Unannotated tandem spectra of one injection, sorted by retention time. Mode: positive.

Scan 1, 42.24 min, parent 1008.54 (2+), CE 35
     peak_mz    Abundance
-------------------------
      601.47          127
      658.03          159
      702.24           70
      758.48          258
      759.57           67
      780.20          191
      827.78          108
      836.83          999
      837.72           86
      845.57          226
      846.58           80
      894.16           94
      932.53          533
      933.57          217
      942.78          116
      943.65           69
      951.36          987
      952.35          204
      970.93           77
      971.62          383
      972.61          150
      986.95          106
      990.73          167
      991.43          194
     1045.56          563
     1046.64          247
     1084.57          201
     1085.67          110
     1171.73           79
     1201.71          494
     1202.79          194
     1240.67           76
     1314.89          182
     1315.86           88
     1427.83           86
     1428.75           77

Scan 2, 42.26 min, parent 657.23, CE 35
     peak_mz    Abundance
-------------------------
      203.56           70
      204.18          205
      274.14          157
      292.05          104
      366.24          549
      449.14           43
      469.07           63
      520.98           87
      531.11           64
      535.06           54
      542.91          281
      562.54           47
      563.16          241
      564.03           78
      568.91           45
      570.90           61
      585.21           45
      595.09           78
      597.21           82
      597.92           44
      599.22           42
      601.34           53
      610.65           81
      611.25           93
      612.67          159
      613.42           51
      614.28           41
      618.83           87
      620.97          205
      627.45           55
      636.97          242
      638.27          378
      639.05          999
      640.01          207
      647.80           47
      657.02           72

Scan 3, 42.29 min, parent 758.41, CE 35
     peak_mz    Abundance
-------------------------
      383.18           40
      479.34           56
      480.29           62
      521.31           55
      549.33           51
      566.03           69
      572.50           39
      584.42           39
      601.48           48
      622.00           79
      644.06          155
      663.20           99
      664.14           97
      665.13           63
      681.62           40
      694.91           42
      696.21           81
      698.44          141
      699.23           42
      709.31           40
      710.71           39
      711.91           90
      712.84           53
      713.97          127
      714.76          172
      716.54           49
      719.61           61
      721.87          146
      722.73          108
      723.61           78
      724.53           55
      728.42           40
      737.94           91
      739.13          143
      740.24          999
      741.46          590

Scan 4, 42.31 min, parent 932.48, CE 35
     peak_mz    Abundance
-------------------------
      359.15           74
      408.26           62
      503.35           68
      521.36           84
      573.24           83
      584.13           65
      662.08           51
      722.96           72
      741.50          187
      758.54          161
      796.26           61
      810.27           64
      817.98          125
      819.12           65
      827.51           65
      836.24           59
      838.03           53
      867.68          133
      868.55           66
      871.74           77
      872.73           58
      884.65          175
      885.89          117
      888.62          317
      895.85           98
      896.74          111
      897.49           64
      898.35           52
      901.50           99
      902.53          436
      904.94           54
      911.92           52
      913.79          555
      914.61          999
      915.54          427
      916.93           78

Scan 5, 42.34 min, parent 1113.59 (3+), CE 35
     peak_mz    Abundance
-------------------------
      758.55           78
      836.65          159
      845.58          139
      932.34          131
      933.39           80
      947.27           93
      951.21          253
      952.88           79
      959.15          132
      973.59           74
      998.62          190
      999.25           92
     1032.16           74
     1033.15           88
     1038.18          236
     1045.69          257
     1078.84           83
     1092.66           89
     1093.71          120
     1095.55          326
     1096.44          163
     1098.31           70
     1147.44           83
     1201.30          291
     1201.98          340
     1203.08           70
     1204.16          111
     1258.21          138
     1259.33          120
     1389.46           71
     1420.30           96
     1428.53           74
     1429.34          242
     1437.33          262
     1438.22          999
     1901.21           90

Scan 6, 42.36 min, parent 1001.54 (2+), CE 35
     peak_mz    Abundance
-------------------------
      685.22          118
      702.27          178
      758.54          257
      759.55          134
      773.31          176
      798.28          124
      829.73          923
      837.56          104
      845.63          278
      846.57           94
      864.94          118
      886.93          264
      932.61          833
      933.73          219
      935.71          191
      943.00          132
      944.14          999
      944.89          143
      954.62          172
      955.67          278
      956.93          154
      965.01          200
      969.85          144
      978.42          152
      982.63          429
      983.58          541
      984.41          172
      986.84          117
     1045.59          676
     1046.73          235
     1070.60          225
     1187.73          598
     1188.82          289
     1202.74          123
     1300.91          226
     1413.76          121

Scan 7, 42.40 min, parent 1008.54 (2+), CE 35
     peak_mz    Abundance
-------------------------
      601.64          235
      658.12          185
      758.51          348
      780.17          244
      827.67          148
      836.53          902
      837.24          877
      845.54          424
      846.56          136
      894.29          285
      932.53          999
      933.68          329
      942.29          197
      943.23          178
      951.07          902
      951.69          888
      952.32          256
      954.75          112
      971.41          877
      972.54          335
      976.13          117
      977.63          146
      990.45          316
      991.47          468
     1045.61          974
     1046.65          459
     1084.55          525
     1085.68          228
     1171.54          170
     1201.78          905
     1202.78          423
     1258.83          113
     1314.84          228
     1315.81          159
     1427.85          210
     1429.00          116

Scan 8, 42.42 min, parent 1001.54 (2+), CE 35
     peak_mz    Abundance
-------------------------
      458.30          100
      650.91          101
      685.36          163
      702.31          154
      758.48          609
      759.44          257
      774.08          110
      798.26          117
      829.53          555
      830.28          652
      845.52          318
      846.64          147
      887.04          207
      888.03          166
      915.78          148
      932.50          999
      933.58          340
      935.25          161
      943.96          851
      944.63          621
      945.25          105
      955.30          133
      957.71          129
      969.94          123
      983.37          448
      984.36          556
      985.35          101
     1045.58          789
     1046.66          317
     1070.49          315
     1157.67          130
     1187.73          724
     1188.91          252
     1300.74          269
     1301.65          135
     1414.93          109

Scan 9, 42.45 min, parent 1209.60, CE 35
     peak_mz    Abundance
-------------------------
      627.20           30
      745.50           39
      937.30           51
      938.33           40
      965.47           31
      983.60           32
     1073.76           60
     1077.48           30
     1078.68           29
     1079.66           29
     1090.86           40
     1091.86           30
     1095.57           48
     1096.51           35
     1097.50           38
     1108.37           76
     1109.69           61
     1147.73           61
     1148.62           76
     1149.71           80
     1156.58           30
     1162.28           38
     1163.61           31
     1164.45           76
     1165.61          546
     1166.71          405
     1173.45           76
     1174.72          252
     1175.69          102
     1177.68           58
     1181.58          148
     1182.61          149
     1190.72           72
     1191.61          935
     1192.60          999
     1193.72          288

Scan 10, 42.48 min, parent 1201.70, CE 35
     peak_mz    Abundance
-------------------------
      612.38           75
      695.70           63
      713.21           65
      758.62          123
      782.72           62
      826.53          125
      836.50          107
      845.60           87
      932.56          156
      940.01           57
      940.66          137
      942.83           52
      951.22          157
      957.53           61
     1009.82           92
     1027.50          182
     1045.43          275
     1046.13           54
     1087.15           56
     1111.85           52
     1123.78          112
     1124.71           91
     1137.08           70
     1141.70          326
     1143.76           59
     1153.51           69
     1156.98           84
     1157.73          288
     1162.02           90
     1165.54          191
     1166.61          101
     1169.60           60
     1171.67          251
     1182.58          113
     1183.70          999
     1184.58          574

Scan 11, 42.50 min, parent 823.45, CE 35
     peak_mz    Abundance
-------------------------
      359.07           33
      465.12           32
      472.30           30
      568.33           30
      585.38           39
      591.89           29
      597.43           90
      668.61           27
      686.18           45
      687.02           38
      702.39           31
      706.69           27
      709.01          141
      710.28          137
      728.89           50
      729.94           40
      734.71           30
      758.75           57
      761.08           48
      761.87           29
      762.82           28
      763.77           61
      766.10           27
      777.09          115
      778.01           45
      779.22           91
      780.29           27
      786.99          136
      787.75           85
      788.83           27
      795.54          301
      802.75           39
      803.59           33
      804.50          157
      805.34          999
      806.45           78

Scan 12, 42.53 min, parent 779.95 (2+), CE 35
     peak_mz    Abundance
-------------------------
      480.51           76
      486.47           56
      514.41          175
      551.38          109
      593.22           74
      599.46           99
      601.67          327
      627.51          135
      643.19           88
      647.47           61
      648.44           51
      657.93          237
      664.50          306
      665.88          247
      714.38           65
      716.93           78
      720.18           63
      733.91           94
      734.78           95
      735.78           52
      742.82           54
      743.42           70
      744.22          178
      751.30          133
      752.08           82
      758.61          275
      759.75           99
      761.12          540
      762.20          999
      763.40          128
      771.21          161
      845.62           91
      932.56          372
      933.44           91
     1045.69          347
     1046.83          136

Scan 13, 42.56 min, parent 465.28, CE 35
     peak_mz    Abundance
-------------------------
      239.02           49
      310.34           23
      319.22           53
      336.28           40
      337.15           29
      351.16           30
      352.22          138
      362.21           51
      367.04           21
      370.84           56
      380.30          149
      381.57           28
      393.19           31
      406.07           23
      419.15          141
      420.17           30
      421.18          120
      422.25           31
      423.39           40
      424.16           27
      429.09           52
      430.27           23
      437.26          337
      444.67           20
      445.29           34
      446.23           44
      447.15          999
      448.22          100

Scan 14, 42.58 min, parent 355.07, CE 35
     peak_mz    Abundance
-------------------------
      253.17           24
      266.96          999
      270.23           38
      283.12           29
      284.80          139
      291.02          130
      297.12           24
      308.98           37
      311.10           72
      312.01           45
      313.13           29
      314.06           34
      319.01           37
      326.98           74
      334.91           35
      336.41          215
      337.09          525
      338.11           49
      339.03           40
      354.77           40

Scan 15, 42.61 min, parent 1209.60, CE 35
     peak_mz    Abundance
-------------------------
      627.34           30
      728.18           46
      823.25           48
      923.13           26
      936.68           35
      937.54           46
      953.44           46
      954.21           27
     1008.94           29
     1054.80           49
     1078.88           31
     1086.60           32
     1095.04           58
     1096.65           50
     1108.20           83
     1108.89           64
     1146.34           43
     1147.35           97
     1148.39           65
     1155.64           38
     1156.60           41
     1159.18           31
     1163.65           58
     1165.01          110
     1165.75          360
     1167.07           32
     1170.35           52
     1173.67          140
     1174.69          162
     1175.99           30
     1177.54           84
     1181.62          208
     1188.99           33
     1190.58          101
     1191.61          999
     1192.63          296

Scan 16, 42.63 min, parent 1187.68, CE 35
     peak_mz    Abundance
-------------------------
      681.49           62
      758.45           81
      784.44           67
      845.55           64
      898.75           58
      926.52          107
      932.83          125
      944.92          121
     1013.57           73
     1030.82          115
     1031.78          246
     1050.51           84
     1072.64          140
     1073.29           66
     1089.62           62
     1109.79           98
     1110.48          104
     1125.65           92
     1127.57          227
     1139.91           67
     1141.03          126
     1142.99          112
     1143.80          303
     1149.46          108
     1151.48          120
     1152.65          190
     1153.55          107
     1157.76          248
     1160.12           86
     1161.98           65
     1165.71           87
     1166.66          100
     1169.19          566
     1169.98          999
     1170.79          309
     1173.31           65

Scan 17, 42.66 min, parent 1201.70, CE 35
     peak_mz    Abundance
-------------------------
      612.49           62
      695.43           67
      698.41           68
      758.36          188
      808.59           94
      826.46          130
      827.46           73
      836.95          128
      845.43          101
      914.43           55
      932.53           87
      940.63          189
      951.09          165
      991.23           42
     1009.63           84
     1010.38           55
     1027.68          188
     1044.86           92
     1045.69          202
     1105.72           48
     1115.78           43
     1123.77          107
     1124.93           57
     1140.08           77
     1141.68          433
     1149.08           49
     1153.97           93
     1155.58           67
     1157.66          273
     1165.57          198
     1166.68          170
     1171.64          269
     1172.30           49
     1180.48           93
     1183.65          999
     1184.64          410

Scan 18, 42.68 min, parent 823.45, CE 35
     peak_mz    Abundance
-------------------------
      331.22           59
      465.39           55
      567.87           67
      585.41           71
      597.56           90
      655.04           54
      668.19           75
      686.45          121
      687.24           69
      692.18           68
      700.83          120
      707.65           58
      708.87          184
      710.11          129
      710.79           83
      728.73          125
      729.93          134
      737.86           50
      743.17           54
      761.31           89
      762.81          108
      763.78           99
      777.13          140
      778.58          152
      779.55          187
      786.78          249
      787.60          322
      788.61           92
      792.64           65
      795.40          744
      802.54           96
      803.23          137
      804.21           57
      804.96          860
      805.63          999
      806.57          248

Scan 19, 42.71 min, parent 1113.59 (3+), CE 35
     peak_mz    Abundance
-------------------------
      836.77          189
      837.71           80
      932.61          133
      933.83           79
      947.74           79
      951.44          240
      952.38          130
      953.32           76
      959.20          155
      998.52          277
     1004.88           66
     1038.16          201
     1039.06           80
     1041.54           66
     1045.60          121
     1077.19           76
     1093.64          100
     1095.58          194
     1096.37          102
     1147.88          154
     1201.32          154
     1202.59          131
     1203.99           90
     1332.76           73
     1389.21           93
     1420.60           70
     1421.55           72
     1428.31           70
     1429.49          233
     1430.50           68
     1437.20          278
     1438.06          999
     1438.87          166
     1539.99           70
     1556.81           67
     1901.76           75

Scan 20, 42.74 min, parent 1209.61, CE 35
     peak_mz    Abundance
-------------------------
      701.19           28
      745.21           48
      790.27           24
      823.76           26
      865.54           24
      915.06           29
      937.43           25
      938.69           40
      954.83           38
      980.45           24
     1070.81           26
     1078.76           30
     1079.84           24
     1094.98           32
     1096.17           47
     1097.61           26
     1103.56           25
     1108.70           48
     1109.66           26
     1148.00           79
     1148.73           75
     1149.60           61
     1164.76          103
     1165.69          439
     1166.73          367
     1174.11          137
     1174.85          151
     1175.76           74
     1178.91           28
     1181.82          110
     1182.70           87
     1184.94           50
     1190.23           27
     1191.49          957
     1192.55          999
     1193.56          283

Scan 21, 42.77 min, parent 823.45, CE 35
     peak_mz    Abundance
-------------------------
      359.18           59
      465.38           63
      597.54           87
      637.25           57
      668.54           64
      686.40          116
      687.04           78
      692.18           67
      701.02           92
      708.39           55
      709.06          195
      709.99           51
      722.96           61
      728.86          105
      729.94           88
      738.84           70
      759.72           62
      761.82           62
      762.90           56
      763.89          103
      773.27           49
      777.01          148
      777.92           67
      778.86          143
      779.67          202
      783.27           99
      787.22          258
      787.93           51
      794.87           82
      795.53          517
      796.51           50
      803.12          132
      804.42          259
      805.02          806
      805.68          999
      806.67          142

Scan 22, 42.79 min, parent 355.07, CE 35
     peak_mz    Abundance
-------------------------
      267.06          999
      270.20           46
      278.99           32
      284.84          176
      290.98          170
      292.07           24
      297.17           33
      298.95           26
      309.02           25
      310.21           48
      311.06           85
      312.07           28
      313.06           25
      314.02           38
      318.93           46
      326.39           37
      327.17           44
      335.27           39
      336.27          146
      337.05          519
      338.04           82
      339.18           45
      354.90           64

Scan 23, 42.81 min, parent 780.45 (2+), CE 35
     peak_mz    Abundance
-------------------------
      480.35           93
      514.42          218
      515.56           73
      599.53           80
      601.44          158
      602.13           78
      627.46           85
      643.91           74
      657.95          167
      658.63          125
      664.55          127
      665.75          157
      666.45          126
      685.91           75
      686.89           79
      714.59          134
      720.68           98
      734.00          193
      735.73           97
      744.02          185
      744.87           81
      751.43           90
      752.50          134
      758.35          192
      759.13          107
      759.90          178
      761.34          372
      762.24          999
      763.29          260
      771.13          201
      845.44          117
      932.57          444
      933.63          214
     1045.60          384
     1046.61          154
     1201.42           82

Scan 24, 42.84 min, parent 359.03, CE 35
     peak_mz    Abundance
-------------------------
      212.02          111
      213.07           21
      244.16           33
      245.09           65
      246.22           43
      265.02           25
      268.14           21
      270.11           52
      271.15           28
      279.38           21
      297.15           21
      311.04           43
      312.25           28
      313.06           59
      314.08           56
      315.01           71
      317.90           51
      323.10           33
      324.40           25
      326.99           51
      329.35           23
      330.28           33
      331.15           73
      339.08           53
      340.19          145
      341.00          999
      342.14          151
      359.00           71

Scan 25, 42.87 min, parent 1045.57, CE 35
     peak_mz    Abundance
-------------------------
      391.13           51
      475.35           42
      489.35           42
      521.35           72
      539.32           53
      566.40           42
      680.38           55
      741.45           81
      749.44           46
      758.44          141
      767.04           50
      810.73           41
      828.62           78
      845.46          120
      854.74           42
      908.64           59
      930.76          130
      931.85           90
      957.43           47
      980.68           47
      983.56          103
      997.63           65
     1001.17          103
     1001.85          215
     1007.02           60
     1008.74           56
     1009.63          140
     1010.59          111
     1015.50          330
     1020.28           47
     1024.16           46
     1024.93           47
     1026.83          351
     1027.68          999
     1028.69          366
     1030.11          113

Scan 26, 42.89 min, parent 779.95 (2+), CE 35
     peak_mz    Abundance
-------------------------
      514.48          364
      515.51          113
      551.36          207
      601.40          247
      627.40          217
      647.44          155
      656.68          110
      658.05          606
      664.28          198
      665.12          194
      666.17          468
      685.94          127
      714.58          145
      720.16          111
      720.98          127
      734.19          286
      735.10          144
      736.04          222
      740.65          126
      743.14          264
      744.25          355
      751.47          357
      758.43          265
      759.20          273
      760.04          196
      761.14          999
      761.87          970
      762.50          746
      763.58          109
      771.29          283
      845.47          114
      932.56          740
      933.60          181
     1045.62          678
     1046.60          115
     1201.72          130

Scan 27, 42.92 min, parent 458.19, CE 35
     peak_mz    Abundance
-------------------------
      212.07           47
      229.02           98
      229.99          147
      266.27           33
      304.13           36
      327.04           36
      342.08           50
      343.42           63
      344.92          500
      363.67           61
      364.76           69
      372.45           45
      373.19           35
      386.18           80
      395.15           52
      395.90           55
      399.09           90
      400.04           38
      402.18           41
      411.82           55
      413.10          131
      414.00          127
      415.00          129
      416.91          126
      419.73           46
      421.27           55
      422.24           92
      423.22           99
      429.03           37
      430.13          435
      437.73           83
      439.19          191
      440.00          999
      441.08          394
      448.62           33
      457.81           75

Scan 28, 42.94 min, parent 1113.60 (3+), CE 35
     peak_mz    Abundance
-------------------------
      758.47          125
      836.54          101
      845.51           81
      931.90           91
      951.34          260
      958.95          476
      998.58          313
      999.25           91
     1015.18           86
     1026.68           95
     1038.87          188
     1045.62          112
     1046.71           89
     1066.73          122
     1069.74          103
     1075.73          137
     1076.97          138
     1085.73          155
     1087.04          164
     1090.71           93
     1091.72          114
     1092.99          107
     1094.49          309
     1095.22          175
     1095.84          267
     1098.04          118
     1098.76          117
     1138.49           90
     1201.49          271
     1249.87           82
     1258.43          213
     1291.37          117
     1428.65          197
     1429.49          101
     1437.62          999
     1438.55          183

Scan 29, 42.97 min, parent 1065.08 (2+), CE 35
     peak_mz    Abundance
-------------------------
      758.65          329
      759.53          112
      780.10          235
      827.67          114
      836.81          837
      837.46          322
      845.37          289
      929.05          140
      932.56          839
      933.57          214
      942.48          235
      943.39          125
      950.96          633
      951.88          698
     1007.60          156
     1021.72          114
     1026.43          147
     1028.58          125
     1029.49          193
     1038.48          118
     1043.74          146
     1044.97          259
     1045.84          535
     1046.81          784
     1047.69          999
     1084.71          155
     1197.65          404
     1198.75          118
     1201.79          667
     1202.91          295
     1284.48          198
     1314.94          163
     1336.83          120
     1372.39          130
     1427.75          178
     1559.88          175

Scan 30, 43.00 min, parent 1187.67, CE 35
     peak_mz    Abundance
-------------------------
      664.58           57
      758.40          103
      812.71           67
      900.39           69
      926.52           68
      932.51           53
      944.64           84
      945.54           64
      959.10           55
      971.38           58
     1013.30           67
     1031.30          182
     1032.02           64
     1055.01           92
     1057.84           59
     1074.43           80
     1099.86           73
     1109.59           59
     1123.59           80
     1125.85          109
     1127.65          371
     1132.19           55
     1134.16           71
     1135.71          107
     1139.94           68
     1142.56           99
     1143.69          271
     1150.79          121
     1152.85           92
     1157.46          241
     1158.14          113
     1161.15           53
     1168.58          341
     1169.73          999
     1170.59          627
     1172.88           79

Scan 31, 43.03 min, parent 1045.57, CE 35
     peak_mz    Abundance
-------------------------
      391.07           32
      436.29           35
      521.22           36
      573.34           32
      652.50           42
      698.33           34
      731.19           39
      741.56           64
      758.48           81
      784.57           35
      808.27           37
      827.47           41
      845.17           29
      846.00           31
      929.80           37
      930.93           79
      943.62           37
      957.58           33
      963.34           29
      980.96           37
      983.52           72
      985.30           34
      997.71           32
      998.98           52
     1001.59          350
     1004.40           37
     1008.87           80
     1009.68          100
     1010.45           53
     1015.61          244
     1017.18           64
     1023.74           57
     1024.88           43
     1025.69           47
     1027.51          999
     1028.61          232

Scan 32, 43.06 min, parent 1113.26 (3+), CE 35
     peak_mz    Abundance
-------------------------
      758.54          132
      932.54          312
      951.15          196
      959.11          448
      998.67          573
     1004.62          191
     1027.58          136
     1032.52          229
     1037.94          299
     1038.70          332
     1045.44          357
     1046.40          142
     1051.69          173
     1066.51          180
     1075.59          151
     1076.45          174
     1077.10          163
     1090.21          165
     1091.23          233
     1094.61          543
     1095.45          477
     1096.32          272
     1147.27          153
     1201.44          244
     1202.85          175
     1204.24          161
     1250.06          161
     1258.46          200
     1332.15          199
     1380.53          131
     1420.33          166
     1429.12          410
     1430.11          134
     1437.56          999
     1438.26          792
     1539.46          145

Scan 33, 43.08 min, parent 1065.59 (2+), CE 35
     peak_mz    Abundance
-------------------------
      758.59          157
      781.11           74
      827.81           96
      836.75          381
      837.59          137
      845.59          249
      928.76          172
      932.59          286
      933.53          125
      934.47           77
      942.75          170
      951.33          999
      952.30          105
      969.47           71
      998.23           98
     1018.78           70
     1029.21          141
     1034.08           88
     1035.77           73
     1045.51          417
     1046.80          630
     1047.65          305
     1048.54          174
     1049.85           81
     1084.74          137
     1085.74           96
     1197.73          213
     1198.84          125
     1201.87          417
     1202.82          221
     1284.68           87
     1297.00           72
     1314.76          158
     1315.75           96
     1353.90           93
     1427.77           90

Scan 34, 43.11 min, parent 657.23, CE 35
     peak_mz    Abundance
-------------------------
      203.97           35
      274.14           87
      292.09           36
      366.14           74
      521.09           63
      530.34           41
      531.60           45
      542.90          197
      557.18           47
      563.00          140
      564.05           44
      571.74           55
      579.86           34
      584.74           63
      593.16           45
      597.05           45
      598.10           53
      599.40           54
      601.45           39
      602.32           50
      610.19           44
      611.08           92
      611.90           49
      612.92          150
      619.07           52
      620.27           89
      621.01          180
      628.94           56
      636.32           63
      637.10          123
      638.04           75
      638.91          999
      640.04          106
      643.04           42
      648.97           48
      657.18           70

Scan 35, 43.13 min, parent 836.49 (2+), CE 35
     peak_mz    Abundance
-------------------------
      601.84          128
      627.45          320
      658.18          120
      699.85          273
      713.82          126
      714.95          164
      721.79          385
      723.01           91
      740.59          223
      741.68          177
      742.85          151
      758.44          155
      759.39          141
      773.40          118
      776.84          149
      789.75          196
      790.73          202
      792.91          148
      797.72          113
      798.92          107
      800.08          391
      801.06          122
      809.50          149
      813.91          143
      815.97          210
      817.04          222
      817.85          999
      818.68          582
      819.46          178
      827.42          121
      932.45          515
      933.39           97
     1045.63          477
     1046.67          134
     1201.76          171
     1202.83           91

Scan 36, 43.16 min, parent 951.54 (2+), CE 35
     peak_mz    Abundance
-------------------------
      714.53           65
      758.64          102
      763.05           62
      780.24          156
      807.35           67
      814.71          101
      827.78           66
      836.91          999
      837.77          144
      838.54           64
      840.75           71
      845.73          168
      856.58          295
      857.53          140
      897.14           66
      899.75           67
      905.42           85
      914.63          118
      915.42           74
      919.09           81
      921.10           61
      925.62           88
      928.97           84
      930.88           68
      932.06          112
      932.71          590
      933.58          401
      934.31          136
      942.62           60
     1045.50          317
     1046.71          152
     1056.63           71
     1125.86           68
     1201.70          265
     1202.78          120
     1314.44           75

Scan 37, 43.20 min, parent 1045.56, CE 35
     peak_mz    Abundance
-------------------------
      408.15           36
      521.27           63
      634.30           50
      636.15           54
      730.57           38
      741.55           85
      758.44          109
      765.61           37
      815.44           47
      827.28           60
      845.53           83
      909.01           87
      930.85           55
      932.71           39
      958.72           55
      965.67           50
      980.87           75
      981.70           39
      983.82           89
      985.58           45
      992.05           37
      992.83           40
      997.44           42
      998.79           80
     1000.25           91
     1001.41          258
     1004.33           60
     1009.52          123
     1010.63           86
     1014.61           38
     1015.62          245
     1018.43           42
     1024.72           93
     1026.57          159
     1027.60          999
     1028.53          379

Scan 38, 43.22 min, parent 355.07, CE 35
     peak_mz    Abundance
-------------------------
      240.48           21
      261.10           23
      267.07          999
      270.26           21
      279.00           24
      284.78          133
      291.13          126
      295.01           33
      297.11           21
      310.30           22
      311.04           71
      311.94           38
      313.98           60
      319.14           21
      327.06           59
      334.99           47
      336.19           97
      337.02          606
      338.17           50
      339.16           51
      354.73           56

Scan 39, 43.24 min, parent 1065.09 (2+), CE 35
     peak_mz    Abundance
-------------------------
      430.90           76
      702.41          106
      758.56          276
      780.45          126
      828.61           81
      836.56          490
      845.52          254
      846.59          111
      888.80           77
      928.26           88
      932.66          456
      933.90           78
      942.23          232
      943.22          170
      949.87           88
      951.27          599
      991.50          135
     1004.33           85
     1006.06           92
     1028.43          195
     1032.36          182
     1041.67           87
     1043.79          154
     1045.26          332
     1045.91          392
     1046.82          999
     1047.63          506
     1084.46          144
     1197.55          324
     1201.73          523
     1202.87          149
     1284.89           92
     1314.94          218
     1371.89          103
     1486.81           86
     1558.83           97

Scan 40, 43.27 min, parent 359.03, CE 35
     peak_mz    Abundance
-------------------------
      175.02           20
      212.11          134
      231.11           26
      244.96           99
      246.18           40
      248.64           21
      264.77           50
      270.05           32
      297.49           39
      299.01           22
      313.07           33
      314.10           25
      315.06           79
      318.03           72
      322.63           34
      323.43           33
      326.99           31
      330.21           32
      331.08           66
      339.04           87
      340.26          188
      341.02          999
      342.10          116
      359.11           61

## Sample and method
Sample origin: Homo sapiens
Acquired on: Thermo LTQ XL
Preparation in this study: Sweat pooled, frozen, lyophilized; SDS-PAGE in 2 gels (175 ug peptides or 2 ug protein), slices excised, in-gel digested, reversed-phase nanoLC-MS/MS (Easy-Spray PepMap) on LTQ XL.
Treatment: exercise on treadmill
Fraction: gel slice 7
Material: sweat
Method: gel loaded with 175ug_Peptide
Dataset: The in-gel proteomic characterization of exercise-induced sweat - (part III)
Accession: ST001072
